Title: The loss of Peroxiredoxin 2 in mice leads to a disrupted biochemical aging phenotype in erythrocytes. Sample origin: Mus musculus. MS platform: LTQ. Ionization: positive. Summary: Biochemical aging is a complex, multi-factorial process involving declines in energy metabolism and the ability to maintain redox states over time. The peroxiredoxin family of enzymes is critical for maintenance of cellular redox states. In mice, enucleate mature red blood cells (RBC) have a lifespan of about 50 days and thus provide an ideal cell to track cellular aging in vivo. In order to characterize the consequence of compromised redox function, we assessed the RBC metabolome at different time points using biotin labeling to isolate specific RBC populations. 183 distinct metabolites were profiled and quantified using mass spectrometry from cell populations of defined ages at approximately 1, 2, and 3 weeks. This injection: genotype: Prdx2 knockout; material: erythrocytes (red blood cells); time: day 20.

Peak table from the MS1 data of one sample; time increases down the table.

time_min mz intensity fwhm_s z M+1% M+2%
2.11 410.5 1.3e4 3 - - -
2.12 280.0 3.5e4 5 - - -
2.12 383.9 8.0e3 6 - - -
2.13 411.0 1.8e4 5 - - -
2.13 233.2 1.7e4 28 - - -
2.13 418.4 7.4e3 6 - - -
2.15 317.6 6.9e3 5 - - -
2.16 315.1 7.0e3 16 - - -
2.18 129.1 5.4e4 3 - - -
2.18 146.1 3.3e4 3 - - -
2.18 237.1 9.3e3 21 - - -
2.18 282.2 8.0e3 4 - - -
2.19 300.1 2.2e4 2 - - -
2.19 599.5 1.3e4 2 - - -
2.21 354.2 1.3e4 2 - - -
2.21 232.2 4.1e4 2 - - -
2.21 517.8 2.3e4 2 1 18 26
2.21 426.0 1.6e4 2 1 30 -
2.21 684.4 1.3e4 3 - - -
2.21 310.0 1.2e4 2 - - -
2.21 521.8 7.5e3 2 - - -
2.21 370.3 7.0e3 4 - - -
2.21 425.2 6.9e3 4 - - -
2.22 603.9 4.0e4 2 1 30 17
2.22 312.1 2.6e4 2 - - -
2.22 269.2 2.2e4 3 - - -
2.22 340.7 1.6e4 2 - - -
2.22 441.1 1.5e4 3 - - -
2.22 294.0 1.3e4 3 - - -
2.22 343.9 1.2e4 2 - - -
2.22 315.3 8.8e3 6 - - -
2.22 346.3 7.7e3 3 - - -
2.22 357.1 6.8e3 2 - - -
2.22 318.1 1.7e4 2 - - -
2.22 354.9 1.6e4 2 1 14 -
2.22 309.0 1.2e4 3 - - -
2.22 487.8 1.1e4 3 - - -
2.23 417.3 2.6e4 2 - - -
2.23 341.1 7.0e3 9 - - -
2.23 340.1 7.0e3 5 - - -
